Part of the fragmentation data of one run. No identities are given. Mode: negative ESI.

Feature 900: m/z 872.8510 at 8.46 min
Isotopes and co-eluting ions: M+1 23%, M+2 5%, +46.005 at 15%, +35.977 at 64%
mz <- c(126.9051)
rel <- c(100.0)

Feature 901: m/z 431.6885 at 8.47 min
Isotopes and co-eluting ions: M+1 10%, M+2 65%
mz <- c(430.6976, 431.6878)
rel <- c(19.2, 100.0)

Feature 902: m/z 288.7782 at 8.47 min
mz <- c(228.1750, 241.2180, 242.2225)
rel <- c(36.4, 100.0, 29.5)

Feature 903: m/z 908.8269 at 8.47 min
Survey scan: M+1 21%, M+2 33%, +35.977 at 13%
mz <- c(126.9052)
rel <- c(100.0)

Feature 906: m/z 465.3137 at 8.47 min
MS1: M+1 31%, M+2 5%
mz <- c(126.9059, 389.2531, 407.2648, 465.3138)
rel <- c(11.9, 43.9, 100.0, 77.1)

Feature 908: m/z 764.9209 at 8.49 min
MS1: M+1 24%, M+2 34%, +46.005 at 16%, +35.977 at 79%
mz <- c(126.9051)
rel <- c(100.0)

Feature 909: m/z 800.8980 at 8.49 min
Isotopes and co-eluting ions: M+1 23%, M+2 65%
mz <- c(126.9051)
rel <- c(100.0)

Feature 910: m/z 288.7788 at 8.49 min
mz <- c(182.7365, 241.2170)
rel <- c(66.2, 100.0)

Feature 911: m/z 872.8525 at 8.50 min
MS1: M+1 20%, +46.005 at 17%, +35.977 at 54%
mz <- c(126.9048)
rel <- c(100.0)

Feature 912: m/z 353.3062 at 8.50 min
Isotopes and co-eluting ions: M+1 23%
mz <- c(227.1648, 353.3060)
rel <- c(8.0, 100.0)

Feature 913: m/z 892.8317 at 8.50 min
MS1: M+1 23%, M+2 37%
mz <- c(126.9053, 288.7777)
rel <- c(100.0, 7.6)

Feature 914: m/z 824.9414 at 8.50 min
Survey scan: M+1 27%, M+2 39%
mz <- c(126.9050)
rel <- c(100.0)

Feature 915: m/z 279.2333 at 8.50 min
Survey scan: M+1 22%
mz <- c(219.1734, 279.2324)
rel <- c(11.7, 100.0)

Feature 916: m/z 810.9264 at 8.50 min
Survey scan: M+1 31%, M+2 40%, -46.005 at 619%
mz <- c(126.9052, 172.9106)
rel <- c(100.0, 3.0)

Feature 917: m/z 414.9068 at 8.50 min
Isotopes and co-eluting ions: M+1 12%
mz <- c(126.9047, 414.9057)
rel <- c(100.0, 54.8)

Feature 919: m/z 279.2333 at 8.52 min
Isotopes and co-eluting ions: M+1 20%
mz <- c(279.2332)
rel <- c(100.0)

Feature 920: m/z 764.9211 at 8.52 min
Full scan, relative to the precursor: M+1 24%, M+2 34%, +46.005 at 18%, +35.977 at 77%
mz <- c(126.9047)
rel <- c(100.0)

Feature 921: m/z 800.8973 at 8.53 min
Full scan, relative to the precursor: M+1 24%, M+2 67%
mz <- c(126.9051)
rel <- c(100.0)

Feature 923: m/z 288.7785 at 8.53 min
mz <- c(241.2141)
rel <- c(100.0)

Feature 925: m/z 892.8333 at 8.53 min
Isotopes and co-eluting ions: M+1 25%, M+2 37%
mz <- c(126.9051, 288.7798)
rel <- c(100.0, 4.1)

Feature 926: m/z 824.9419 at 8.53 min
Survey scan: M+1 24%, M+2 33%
mz <- c(126.9052)
rel <- c(100.0)

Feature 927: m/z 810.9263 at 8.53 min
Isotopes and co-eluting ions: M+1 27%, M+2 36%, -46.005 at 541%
mz <- c(126.9049, 172.9124, 288.7825)
rel <- c(100.0, 3.7, 3.7)

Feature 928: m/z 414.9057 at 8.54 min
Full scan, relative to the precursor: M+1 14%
mz <- c(126.9047, 181.0856, 414.9037)
rel <- c(53.8, 25.0, 100.0)

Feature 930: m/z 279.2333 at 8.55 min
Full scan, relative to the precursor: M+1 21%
mz <- c(279.2332)
rel <- c(100.0)

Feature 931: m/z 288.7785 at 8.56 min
mz <- c(112.9858, 241.2191)
rel <- c(81.6, 100.0)

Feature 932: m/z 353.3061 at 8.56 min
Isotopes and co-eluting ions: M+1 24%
mz <- c(335.2850, 353.3077)
rel <- c(8.0, 100.0)

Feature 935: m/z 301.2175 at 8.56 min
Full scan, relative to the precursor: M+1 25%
mz <- c(241.2200, 301.2189)
rel <- c(51.5, 100.0)

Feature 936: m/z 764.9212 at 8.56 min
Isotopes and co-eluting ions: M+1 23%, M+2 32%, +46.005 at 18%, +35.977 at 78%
mz <- c(126.9050, 288.7782)
rel <- c(100.0, 4.9)

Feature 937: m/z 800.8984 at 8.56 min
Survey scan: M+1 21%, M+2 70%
mz <- c(126.9051)
rel <- c(100.0)

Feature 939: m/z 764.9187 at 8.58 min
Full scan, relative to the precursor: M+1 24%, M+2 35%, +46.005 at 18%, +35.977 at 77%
mz <- c(126.9051)
rel <- c(100.0)

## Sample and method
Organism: Asparagopsis taxiformis
Acquired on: Bruker timsTOF
This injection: time: Fall; sampling year: 2022; material: gametophyte thalli; chromatography: Reversed phase; Phenomenex Kinetex C18 (50 x 2.1mm,1.7um)
Dataset: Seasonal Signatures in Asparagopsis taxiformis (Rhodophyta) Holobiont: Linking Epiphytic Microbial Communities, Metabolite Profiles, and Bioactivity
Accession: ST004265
